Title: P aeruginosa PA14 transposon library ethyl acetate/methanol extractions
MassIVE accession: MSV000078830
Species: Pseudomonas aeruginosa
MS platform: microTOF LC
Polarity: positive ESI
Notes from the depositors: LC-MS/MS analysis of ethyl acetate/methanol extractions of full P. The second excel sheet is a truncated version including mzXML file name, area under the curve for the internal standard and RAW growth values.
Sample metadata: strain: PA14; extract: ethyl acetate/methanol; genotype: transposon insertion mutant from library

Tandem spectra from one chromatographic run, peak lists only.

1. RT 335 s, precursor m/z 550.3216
mz = [357.188,407.277,211.128,263.041,317.128,459.264,171.137,97.061,137.137,245.023];
intensity = [100,93,60,22,21,19,18,15,15,14];

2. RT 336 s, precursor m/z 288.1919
mz = [288.193,286.179,175.061,186.054,188.069,147.067,176.064,146.059,187.058,158.061];
intensity = [100,43,42,33,14,10,7,5,5,4];

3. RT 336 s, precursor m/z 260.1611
mz = [260.164,175.064,188.072,147.065,146.058,258.140,202.093,186.056,160.065,176.055];
intensity = [100,25,16,12,11,7,6,6,6,5];

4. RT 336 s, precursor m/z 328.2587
mz = [328.261,271.119,326.249,172.073,203.088,221.099,159.072,184.074,153.016,189.043];
intensity = [100,43,30,23,13,12,11,11,10,10];

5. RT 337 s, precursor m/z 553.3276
mz = [553.329,407.274,357.185,211.126,408.277,383.203,187.051,237.147,358.186,494.770];
intensity = [100,49,35,27,13,10,9,8,8,6];

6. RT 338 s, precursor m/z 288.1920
mz = [288.195,286.177,186.054,175.062,188.068,187.059,147.067,189.076,200.071,176.070];
intensity = [100,52,29,26,16,9,8,6,6,6];

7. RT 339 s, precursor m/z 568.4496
mz = [368.350,311.293,369.359,328.309,102.092,312.288,123.117,394.357,376.989,370.354];
intensity = [100,30,19,9,9,9,8,7,5,5];

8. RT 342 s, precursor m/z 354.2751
mz = [354.277,172.074,173.080,159.065,352.268,270.177,186.084,185.077,298.232,214.122];
intensity = [100,40,14,12,12,8,8,7,6,5];

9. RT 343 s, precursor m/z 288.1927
mz = [288.197,175.061,286.181,188.072,186.056,176.068,200.069,187.061,184.072,147.066];
intensity = [100,66,47,27,26,18,9,7,5,5];

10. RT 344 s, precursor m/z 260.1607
mz = [260.161,175.064,147.067,203.053,188.073,186.055,223.174,176.067,258.149,251.037];
intensity = [100,26,11,10,8,6,6,5,5,4];

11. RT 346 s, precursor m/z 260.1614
mz = [260.163,175.061,146.056,147.065,103.053,169.009,144.818,162.047,188.063,245.103];
intensity = [100,71,30,12,7,7,6,6,6,6];

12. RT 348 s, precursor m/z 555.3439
mz = [555.349,409.293,211.129,357.188,385.220,239.160,358.191,169.045,410.294,281.124];
intensity = [100,45,28,27,17,15,11,6,6,5];

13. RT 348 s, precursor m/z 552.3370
mz = [409.293,357.188,211.129,385.221,273.134,263.042,199.170,177.015,227.096,187.057];
intensity = [100,61,53,34,32,29,15,15,14,13];

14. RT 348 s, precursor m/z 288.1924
mz = [288.194,286.180,175.062,186.056,147.067,188.073,187.061,176.064,192.061,200.076];
intensity = [100,66,47,30,15,15,13,8,5,5];

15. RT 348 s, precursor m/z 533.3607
mz = [153.127,181.159,163.148,199.169,171.138,135.118,154.133,93.069,164.151,189.148];
intensity = [100,89,65,61,50,22,11,10,9,9];

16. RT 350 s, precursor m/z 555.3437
mz = [555.348,409.292,357.187,211.130,410.292,239.160,385.219,187.056,358.186,203.021];
intensity = [100,56,51,30,15,14,11,9,8,4];

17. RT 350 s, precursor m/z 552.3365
mz = [409.294,357.189,211.127,385.220,169.048,199.165,163.153,411.209,305.127,187.059];
intensity = [100,81,41,25,24,22,19,18,15,15];

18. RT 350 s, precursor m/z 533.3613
mz = [153.128,181.158,163.147,171.136,199.168,135.118,154.128,172.142,200.172,97.094];
intensity = [100,81,62,50,47,22,12,10,9,9];

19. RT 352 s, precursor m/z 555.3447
mz = [409.292,357.188,211.130,385.218,553.334,239.160,410.298,169.045,207.014,386.220];
intensity = [100,76,72,35,33,29,23,17,12,12];

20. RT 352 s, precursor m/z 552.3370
mz = [409.288,211.128,357.187,385.218,163.151,153.128,199.166,85.028,409.175,359.226];
intensity = [100,60,56,40,24,21,19,14,13,13];

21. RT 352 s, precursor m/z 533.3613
mz = [181.155,153.127,163.150,199.168,171.135,135.120,97.096,154.127,172.140,121.097];
intensity = [100,98,54,44,36,23,21,14,11,8];

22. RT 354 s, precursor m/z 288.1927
mz = [288.194,175.062,286.185,186.052,188.068,176.068,189.071,147.070,146.062,201.084];
intensity = [100,64,46,32,20,11,11,10,8,7];

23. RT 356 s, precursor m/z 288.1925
mz = [288.194,186.052,286.178,175.060,188.069,147.065,189.071,146.063,176.070,265.852];
intensity = [100,71,67,47,19,18,12,10,10,7];

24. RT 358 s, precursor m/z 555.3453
mz = [555.346,409.290,357.186,537.345,211.127,538.368,239.161,410.301,358.187,415.693];
intensity = [100,45,30,25,14,12,9,9,8,8];

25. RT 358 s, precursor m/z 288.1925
mz = [288.197,286.182,175.063,186.054,188.069,147.066,159.066,189.069,187.059,177.070];
intensity = [100,44,38,31,18,11,10,8,6,6];

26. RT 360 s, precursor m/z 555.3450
mz = [555.350,409.296,553.336,211.128,410.280,537.357,239.163,357.197,270.162,287.196];
intensity = [100,45,14,12,12,12,12,10,10,9];

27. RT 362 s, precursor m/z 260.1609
mz = [260.164,175.064,258.149,146.055,176.063,147.071,245.174,145.033,159.075,158.056];
intensity = [100,50,13,9,7,6,6,6,6,5];

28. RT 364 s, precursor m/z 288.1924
mz = [288.195,286.181,175.063,186.053,188.069,189.071,162.058,187.059,201.078,176.067];
intensity = [100,66,40,31,11,8,7,6,6,6];

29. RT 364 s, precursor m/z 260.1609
mz = [260.161,175.064,188.070,146.060,147.059,159.064,148.058,189.069,201.105,258.135];
intensity = [100,25,14,7,4,4,4,3,3,3];

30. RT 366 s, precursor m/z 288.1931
mz = [288.194,286.178,175.060,186.054,188.070,176.069,165.055,200.073,187.055,160.073];
intensity = [100,62,41,37,26,6,5,5,4,4];

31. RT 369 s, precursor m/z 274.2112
mz = [274.214,272.198,258.177,175.057,244.167,243.165,188.068,174.084,259.184,172.077];
intensity = [100,41,33,17,17,10,10,9,9,8];

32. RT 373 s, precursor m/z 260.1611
mz = [260.163,175.063,188.062,146.059,186.063,176.051,252.949,104.046,258.186,147.070];
intensity = [100,60,23,11,11,7,6,4,4,4];

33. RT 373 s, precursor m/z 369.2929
mz = [317.193,268.238,85.102,229.947,235.001,327.031,334.065,327.250,195.058];
intensity = [100,94,88,79,79,79,76,59,56];

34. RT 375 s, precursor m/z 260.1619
mz = [260.163,175.063,258.143,188.067,147.070,186.055,133.063,106.071,247.033,174.059];
intensity = [100,38,10,9,8,6,6,5,5,5];

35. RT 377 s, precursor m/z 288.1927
mz = [288.196,286.176,175.061,186.054,188.068,176.064,174.058,147.070,201.072,224.213];
intensity = [100,63,46,43,18,15,14,9,6,6];

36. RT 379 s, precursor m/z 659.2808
mz = [659.289,277.111,231.157,391.166,323.170,189.148,208.144,270.194,273.104,268.123];
intensity = [100,11,10,8,8,6,6,6,6,6];

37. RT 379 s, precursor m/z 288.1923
mz = [288.196,175.062,286.180,186.056,188.072,146.059,176.070,187.058,147.067,177.066];
intensity = [100,53,35,27,19,14,9,9,7,5];

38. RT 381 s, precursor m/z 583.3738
mz = [583.380,437.325,385.219,239.164,438.320,386.222,237.146,496.843,241.168,565.484];
intensity = [100,45,39,25,14,9,8,8,8,7];

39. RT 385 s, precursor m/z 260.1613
mz = [260.163,175.064,176.067,188.066,146.056,147.069,186.055,258.149,202.082,97.099];
intensity = [100,35,16,14,11,10,9,8,5,4];

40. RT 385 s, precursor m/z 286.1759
mz = [286.180,175.064,186.054,272.188,188.069,176.075,147.064,184.083,273.205,202.090];
intensity = [100,86,51,27,18,14,13,12,12,10];

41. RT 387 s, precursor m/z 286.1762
mz = [286.180,175.061,186.055,189.073,201.071,188.066,176.070,174.058,187.065,146.054];
intensity = [100,54,47,13,10,6,6,6,6,5];

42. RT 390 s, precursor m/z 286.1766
mz = [186.054,175.063,187.052,146.059,188.071,147.065,202.082,160.065,272.205,184.081];
intensity = [100,74,22,21,18,17,16,16,14,9];

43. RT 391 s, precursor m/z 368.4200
mz = [368.422,305.273,83.080,176.117,149.013,107.071,366.285,184.080,310.159];
intensity = [100,15,9,9,6,6,6,5,5];

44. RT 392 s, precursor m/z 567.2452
mz = [294.061,567.252,295.058,331.208,265.254,122.065,340.774,266.064,69.069,207.081];
intensity = [100,30,24,9,9,8,7,6,6,6];

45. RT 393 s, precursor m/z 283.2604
mz = [226.096,175.060,186.051,93.071,183.061,163.111,135.107,180.081,223.117,79.058];
intensity = [100,37,28,13,13,12,11,10,9,9];

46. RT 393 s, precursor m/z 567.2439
mz = [294.061,295.060,247.246,284.287,285.302,158.063,508.877,415.420,156.130,71.081];
intensity = [100,17,16,15,9,8,8,7,7,7];

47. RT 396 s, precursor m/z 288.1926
mz = [288.196,175.063,286.178,186.054,174.055,146.062,187.056,147.065,202.088,188.075];
intensity = [100,39,33,29,9,8,6,6,5,4];

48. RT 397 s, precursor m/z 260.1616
mz = [175.062,186.056,188.065,146.058,258.151,176.071,137.011,103.053,154.074,133.056];
intensity = [100,40,40,22,19,15,12,12,11,11];

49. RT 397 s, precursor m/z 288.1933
mz = [288.197,286.182,175.063,186.056,187.055,200.072,146.064,170.063,188.077,174.053];
intensity = [100,61,22,20,11,8,6,6,5,5];

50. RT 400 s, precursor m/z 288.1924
mz = [288.196,175.063,286.180,186.051,187.060,176.067,188.068,189.076,146.062,133.056];
intensity = [100,64,54,26,20,17,11,8,6,5];

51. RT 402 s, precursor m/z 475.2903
mz = [363.170,251.048,307.111,252.048,308.107,306.133,365.165,195.050,123.075,253.051];
intensity = [100,86,69,19,15,11,11,10,8,8];

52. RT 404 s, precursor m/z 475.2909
mz = [363.171,251.046,307.112,308.118,364.176,348.942,263.023,141.084,197.022,229.117];
intensity = [100,96,52,12,10,8,7,6,6,6];

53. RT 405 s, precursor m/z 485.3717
mz = [343.262,468.351,387.256,452.025,155.820,425.333,483.459,482.445];
intensity = [100,94,91,79,74,74,47,38];

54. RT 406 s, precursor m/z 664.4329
mz = [664.439,245.843,267.101,408.293,144.075,615.645,89.061,419.223,611.319,661.817];
intensity = [100,8,7,7,7,7,6,6,6,5];

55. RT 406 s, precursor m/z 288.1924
mz = [288.197,286.178,175.063,186.055,188.070,176.066,189.069,146.061,159.071,196.075];
intensity = [100,47,47,39,17,13,8,5,5,3];

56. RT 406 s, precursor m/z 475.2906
mz = [307.109,251.046,363.178,364.179,252.045,253.061,172.109,431.236,357.266,404.195];
intensity = [100,69,47,42,25,12,11,11,10,10];

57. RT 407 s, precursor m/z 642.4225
mz = [642.424,239.143,287.174,486.244,199.094,323.697,612.328,286.192,498.307,583.481];
intensity = [100,14,11,11,11,10,10,9,9,9];

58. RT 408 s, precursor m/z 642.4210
mz = [642.426,133.090,563.454,458.307,289.176,639.454,421.222,166.088,286.170,360.139];
intensity = [100,5,5,4,4,4,4,4,4,3];

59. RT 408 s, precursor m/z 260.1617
mz = [260.162,175.065,176.058,147.067,159.067,148.073,189.069,186.056,119.077,220.999];
intensity = [100,69,19,19,7,7,7,6,6,5];

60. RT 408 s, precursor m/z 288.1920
mz = [288.195,286.178,186.053,188.070,175.062,202.087,147.070,200.076,174.085,176.075];
intensity = [100,31,31,26,25,10,7,6,5,5];
